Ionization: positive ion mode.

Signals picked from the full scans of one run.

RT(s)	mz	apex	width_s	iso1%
1050	226.954	3.0e1	11	-
1050	561.512	2.8e1	13	-
1050	703.688	2.3e1	11	-
1050	487.368	1.9e1	2	-
1050	763.725	1.7e1	5	-
1051	574.530	3.9e1	5	-
1051	579.562	3.6e1	8	-
1051	535.498	3.3e1	9	-
1051	686.648	3.1e1	3	-
1051	544.475	1.9e1	7	-
1051	664.663	5.4e1	8	-
1051	631.584	4.2e1	13	-
1051	679.668	3.2e1	4	-
1051	215.128	2.0e1	10	-
1051	742.710	1.8e1	5	-
1051	513.398	1.7e1	3	-
1052	621.605	4.5e1	6	-
1052	584.586	3.2e1	3	-
1052	217.103	2.5e1	6	-
1052	511.495	2.2e1	6	-
1052	715.677	1.8e1	4	-
1052	490.437	1.5e1	8	-
1052	658.614	5.0e1	5	-
1052	507.454	2.7e1	10	-
1052	170.100	1.6e1	5	-
1052	229.144	1.4e1	6	-
1052	473.377	8.1e0	7	-
1053	630.585	5.1e1	4	-
1053	674.653	4.5e1	7	-
1053	644.616	4.3e1	7	-
1053	722.666	2.3e1	5	-
1053	663.464	1.5e1	5	-
1053	747.747	1.2e1	4	-
1053	576.542	5.2e1	12	-
1053	660.624	5.2e1	4	-
1053	633.609	5.0e1	4	-
1053	609.605	4.6e1	8	-
1053	548.510	3.7e1	8	-
1053	601.530	3.3e1	9	-
1053	512.512	3.2e1	12	-
1053	553.539	3.0e1	4	-
1053	683.607	2.2e1	3	-
1054	593.572	4.8e1	8	-
1054	635.612	4.0e1	4	-
1054	718.701	3.8e1	11	-
1054	704.683	3.5e1	5	-
1054	537.505	3.1e1	6	-
1054	399.310	1.2e1	4	-
1054	495.455	1.2e1	4	-
1054	550.524	5.4e1	5	-
1054	596.593	5.0e1	4	-
1054	637.631	3.9e1	7	-
1054	182.196	3.7e1	14	-
1054	672.630	3.7e1	7	-
1054	656.608	3.0e1	5	-
1054	496.483	2.0e1	5	-
1054	768.743	1.4e1	5	-
1055	645.612	3.8e1	3	-
1055	673.628	3.7e1	6	-
1055	716.691	3.5e1	3	-
1055	359.236	1.6e1	8	-
1055	516.441	7.1e0	3	-
1055	702.663	3.4e1	7	-
1055	782.194	2.7e1	4	-
1055	145.991	2.7e1	2	-
1055	783.181	2.2e1	4	-
1056	128.147	3.1e1	4	-
1056	629.565	2.8e1	4	-
1056	611.617	1.7e1	5	-
1056	623.514	1.4e1	3	-
1056	124.085	1.0e1	7	-
1056	533.466	1.9e1	5	-
1057	658.620	4.9e1	4	-
1057	141.141	3.7e1	4	-
1057	401.943	3.1e1	7	-
1057	766.740	1.9e1	8	-
1057	543.455	1.6e1	4	-
1057	785.701	1.4e1	4	-
1057	545.447	1.3e1	5	-
1058	524.524	3.1e1	6	-
1058	600.558	2.6e1	5	-
1058	566.890	5.4e1	10	-
1058	670.606	3.2e1	8	-
1058	573.501	2.7e1	4	-
1058	725.672	2.3e1	6	-
1058	772.741	2.1e1	4	-
1058	713.651	1.9e1	3	-
1059	760.726	2.7e1	5	-
1059	666.821	2.7e1	8	-
1059	555.567	2.1e1	4	-
1059	841.786	2.0e1	6	-
1059	494.478	1.8e1	4	-
1059	217.111	1.7e1	3	-
1059	1042.783	1.5e1	5	-
1059	634.883	5.4e1	5	-
1059	649.623	4.8e1	4	-
1059	568.581	4.6e1	6	-
1059	716.677	4.2e1	5	-
1059	603.547	3.6e1	5	-
1059	469.925	3.5e1	11	-
1059	587.522	3.1e1	6	-
1059	685.633	3.0e1	11	-
1059	627.537	2.9e1	5	-
1059	102.092	2.4e1	10	-
1059	780.844	1.2e1	4	-
1059	466.429	1.1e1	6	-
1060	702.851	5.5e1	7	-
1060	646.604	5.4e1	4	-
1060	565.546	4.3e1	5	-
1060	615.546	3.7e1	3	-
1060	870.759	2.5e1	6	-
1060	838.838	2.5e1	3	-
1060	625.653	2.3e1	4	-
1060	974.809	2.1e1	4	-
1060	531.459	1.7e1	5	-
1060	566.550	5.2e1	7	-
1060	690.661	5.0e1	8	-
1060	538.518	4.4e1	4	-
1060	647.604	4.2e1	3	-
1060	613.546	3.7e1	8	-
1060	129.991	3.3e1	14	-
1060	546.501	3.1e1	5	-
1060	553.540	3.0e1	4	-
1060	558.501	2.2e1	4	-
1060	784.719	1.9e1	3	-
1061	564.541	5.0e1	3	-
1061	534.497	3.4e1	12	-
1061	586.525	2.9e1	12	-
1061	512.508	2.8e1	4	-
1061	557.462	2.4e1	5	-
1061	197.978	1.5e1	5	-
1061	675.638	5.5e1	8	-
1061	691.656	4.2e1	4	-
1061	634.869	4.2e1	3	-
1061	524.515	3.3e1	9	-
1061	683.623	2.8e1	10	-
1061	673.874	2.7e1	7	-
1061	506.459	2.0e1	7	-
1062	674.627	5.2e1	4	-
1062	629.565	4.2e1	3	-
1062	628.565	3.3e1	4	-
1062	577.537	3.2e1	4	-
1062	707.712	3.0e1	3	-
1062	729.671	1.9e1	3	-
1062	215.123	1.3e1	4	-
1062	678.661	5.6e1	8	-
1062	647.612	4.9e1	6	-
1062	609.447	3.4e1	5	-
1062	765.706	1.6e1	5	-
1063	552.546	5.6e1	6	-
1063	666.657	5.0e1	9	-
1063	659.627	4.1e1	3	-
1063	516.443	1.3e1	6	-
1063	576.534	5.2e1	7	-
1063	651.656	5.2e1	8	-
1063	560.507	3.9e1	13	-
1063	537.504	3.5e1	7	-
1063	526.533	3.2e1	6	-
1063	561.497	2.2e1	6	-
1063	484.487	2.0e1	7	-
1064	609.609	5.1e1	6	-
1064	602.557	5.0e1	7	-
1064	591.554	4.9e1	7	-
1064	595.596	4.2e1	8	-
1064	643.585	4.1e1	7	-
1064	730.699	3.1e1	4	-
1064	714.666	2.9e1	7	-
1064	547.500	2.8e1	5	-
1064	542.556	2.6e1	6	-
1064	737.667	2.6e1	6	-
1064	493.441	1.5e1	3	-
1064	605.574	5.6e1	5	-
1064	692.688	5.1e1	4	-
1064	579.561	5.0e1	4	-
1064	700.660	3.4e1	6	-
1064	511.498	1.8e1	4	-
1064	767.722	1.2e1	3	-
1065	590.552	5.6e1	8	-
1065	623.619	5.4e1	5	-
1065	661.624	4.7e1	8	-
1065	538.532	4.5e1	10	-
1065	565.544	3.7e1	4	-
1065	535.500	2.8e1	8	-
1065	523.493	2.5e1	5	-
1065	749.679	2.1e1	4	-
1065	482.464	1.7e1	2	-
1065	593.563	5.5e1	8	-
1065	603.555	4.6e1	4	-
1065	615.555	4.2e1	6	-
1065	551.526	3.9e1	6	-
1065	614.540	3.8e1	4	-
1065	519.460	2.6e1	3	-
1065	556.572	2.0e1	3	-
1065	527.431	2.0e1	10	-
1066	562.524	5.2e1	9	-
1066	677.661	4.2e1	4	-
1066	525.507	2.9e1	9	-
1066	701.657	2.7e1	4	-
1066	508.487	2.6e1	7	-
1066	695.695	2.6e1	3	-
1066	754.702	1.6e1	4	-
1066	635.610	5.3e1	7	-
1066	595.587	5.1e1	5	-
1066	644.599	4.6e1	3	-
1066	633.589	4.3e1	4	-
1066	627.559	3.8e1	3	-
1066	629.573	3.2e1	4	-
1066	521.479	2.5e1	4	-
1066	757.658	2.3e1	6	-
1066	496.479	2.2e1	2	-
1066	555.568	2.1e1	4	-
1066	452.409	1.4e1	5	-
1067	592.574	5.6e1	2	-
1067	686.645	3.8e1	4	-
1067	673.630	3.7e1	5	-
1068	619.585	5.6e1	16	-
1068	659.615	3.6e1	4	-
1069	103.509	4.5e1	2	-
1070	178.994	3.4e1	4	-
1070	158.004	2.4e1	5	-
1070	240.893	3.5e1	4	-
1070	517.733	2.2e1	3	-
1071	272.885	4.2e1	4	-
1072	343.801	8.6e0	3	-
1072	102.092	1.3e1	2	-
1072	199.987	1.2e1	3	-
1072	477.710	1.2e1	3	-
1073	313.821	5.3e1	4	-
1073	341.815	4.7e1	4	-
1073	353.839	2.5e1	4	-
1073	214.892	2.0e1	5	-
1073	217.867	1.8e1	3	-
1073	253.909	3.4e1	5	-
1073	370.831	3.3e1	5	-
1074	133.931	4.7e1	3	-
1074	348.794	1.4e1	3	-
1074	275.887	4.4e1	2	-
1075	223.992	3.1e1	4	-
1075	169.978	5.0e1	5	-
1075	171.997	4.4e1	13	-
1075	262.858	2.3e1	5	-
1076	156.970	3.8e1	10	-
1076	449.800	1.7e1	5	-
1076	158.010	1.7e1	5	-
1076	113.018	1.1e1	5	-
1076	263.868	4.3e1	3	-
1076	165.990	2.8e1	2	-
1076	318.948	1.1e1	4	-
1076	103.957	1.1e1	7	-
1077	183.984	2.7e1	3	-
1077	271.892	1.9e1	3	-
1077	169.981	4.7e1	9	-
1077	144.985	3.9e1	8	-
1077	137.988	3.0e1	6	-
1077	361.800	2.1e1	4	-
1077	180.997	1.6e1	4	-
1078	110.521	3.8e1	15	-
1078	127.457	1.4e1	12	-
1078	148.471	1.1e1	8	-
1078	145.935	2.9e1	5	-
1078	406.785	1.8e1	5	-
1078	295.884	1.8e1	3	-
1078	109.025	1.7e1	11	-
1078	143.042	1.0e1	5	-
1078	196.000	1.0e1	3	-
1079	213.894	2.4e1	3	-
1079	185.918	1.2e1	10	-
1079	110.974	1.0e1	3	-
1080	184.984	2.6e1	10	-
1080	137.994	2.2e1	4	-
1080	247.875	2.1e1	5	-
1080	131.937	1.3e1	9	-
1080	359.803	7.1e0	4	-
1081	362.785	8.1e0	7	-
1081	263.874	3.2e1	8	-
1081	146.982	1.9e1	5	-
1081	288.890	1.8e1	6	-
1081	373.805	7.1e0	6	-
1081	100.011	7.1e0	7	-
1082	275.892	4.9e1	4	-
1082	244.871	2.7e1	4	-
1082	276.902	2.4e1	4	-
1082	127.970	1.7e1	5	-
1082	105.960	8.1e0	4	-
1082	304.891	4.0e1	7	-
1082	145.932	2.6e1	13	-
1082	129.954	1.8e1	4	-
1083	480.719	3.1e1	8	-
1083	260.880	2.7e1	5	-
1083	117.963	1.2e1	10	-
1084	234.952	1.1e1	4	-
1084	156.974	2.0e1	3	-
1084	176.970	1.0e1	6	-
1085	147.972	3.8e1	6	-
1085	171.994	3.3e1	4	-
1085	364.796	1.3e1	4	-
1085	199.417	8.1e0	4	-
1085	256.892	3.0e1	11	-
1086	276.898	3.2e1	4	-
1086	117.939	1.8e1	4	-
1086	125.470	9.1e0	6	-
1086	109.021	7.3e0	4	-
1087	235.875	1.1e1	4	-
1087	169.986	1.5e1	7	-
1087	176.973	8.1e0	5	-
1089	144.992	1.4e1	3	-
1089	112.018	1.3e1	4	-
1089	100.508	1.7e1	4	-
1089	117.965	1.2e1	4	-
1089	180.992	1.0e1	5	-
1090	110.524	1.3e1	5	-
1091	131.968	1.1e1	2	-
1091	305.899	2.4e1	3	-
1091	102.092	1.3e1	14	-
1091	110.519	8.1e0	6	-
1091	101.969	8.1e0	5	-
1092	153.954	1.1e1	4	-
1093	111.018	2.8e1	5	-
1093	145.963	2.3e1	4	-
1093	241.893	1.8e1	5	-
1093	408.783	3.6e1	3	-
1093	244.872	2.1e1	4	-
1094	256.894	2.0e1	5	-
1094	145.935	2.8e1	5	-
1094	140.958	1.6e1	3	-
1094	275.893	1.2e1	5	-
1096	260.874	1.6e1	6	-
1096	125.967	1.1e1	12	-
1097	117.934	2.1e1	5	-
1098	100.508	1.2e1	4	-
1098	131.933	8.1e0	4	-
1098	111.024	1.7e1	9	-
1099	149.954	1.3e1	3	-
1099	135.949	1.0e1	7	-
1099	310.858	8.1e0	4	-
1100	453.784	1.4e1	3	-
1100	117.939	2.3e1	7	-
1100	154.966	1.7e1	5	-
1101	193.925	1.3e1	5	-
1102	143.960	4.2e1	4	-
1102	135.949	1.0e1	7	-
1103	114.969	2.5e1	5	-
1103	184.982	9.3e0	4	-
1103	145.940	3.1e1	5	-
1104	111.976	3.1e1	3	-
1105	201.010	1.9e1	9	-
1105	100.932	9.4e0	3	-
1105	130.970	4.4e1	6	-
1105	118.943	3.0e1	5	-
1105	100.510	8.0e0	3	-
1106	139.969	4.1e1	5	-
1106	244.868	1.2e1	4	-
1106	145.969	1.1e1	5	-
1107	145.933	2.7e1	5	-
1108	155.005	3.5e1	8	-
1108	111.973	2.3e1	6	-
1109	140.955	1.0e1	6	-
1109	186.958	4.5e1	5	-
1109	131.927	8.1e0	3	-
1111	130.967	4.6e1	4	-
1111	118.946	4.2e1	11	-
1112	114.975	2.3e1	8	-
1112	116.948	8.1e0	4	-
1112	512.827	9.1e0	5	-
1113	145.933	2.4e1	3	-
1113	146.949	1.4e1	5	-
1113	115.972	1.3e1	4	-
1113	193.923	1.2e1	8	-
1114	262.865	1.3e1	4	-
1114	363.781	1.0e1	7	-
1114	130.970	5.1e1	17	-
1114	186.966	3.6e1	4	-
1114	112.962	9.7e0	10	-
1115	408.782	2.0e1	6	-
1116	111.020	8.1e0	3	-
1117	246.861	3.2e1	7	-
1117	143.965	3.8e1	8	-
1118	186.957	2.1e1	4	-
1118	144.961	7.1e0	3	-
1119	102.092	1.5e1	11	-
1121	146.945	2.6e1	4	-
1122	143.960	3.7e1	6	-
1123	142.963	3.3e1	4	-
1123	100.935	1.5e1	4	-
1124	139.966	3.2e1	9	-
1124	114.971	1.2e1	5	-
1124	163.941	1.2e1	3	-
1125	259.901	9.4e0	4	-
1125	258.889	3.0e1	7	-
1126	159.966	1.7e1	7	-
1126	102.091	1.4e1	4	-
1126	263.864	1.5e1	8	-
1126	112.957	7.1e0	6	-
1128	262.872	1.2e1	5	-
1129	142.962	3.7e1	4	-
1129	143.962	4.2e1	10	-
1129	142.967	3.3e1	13	-
1130	146.942	2.3e1	4	-
1131	139.963	2.4e1	3	-
1131	100.935	1.3e1	8	-
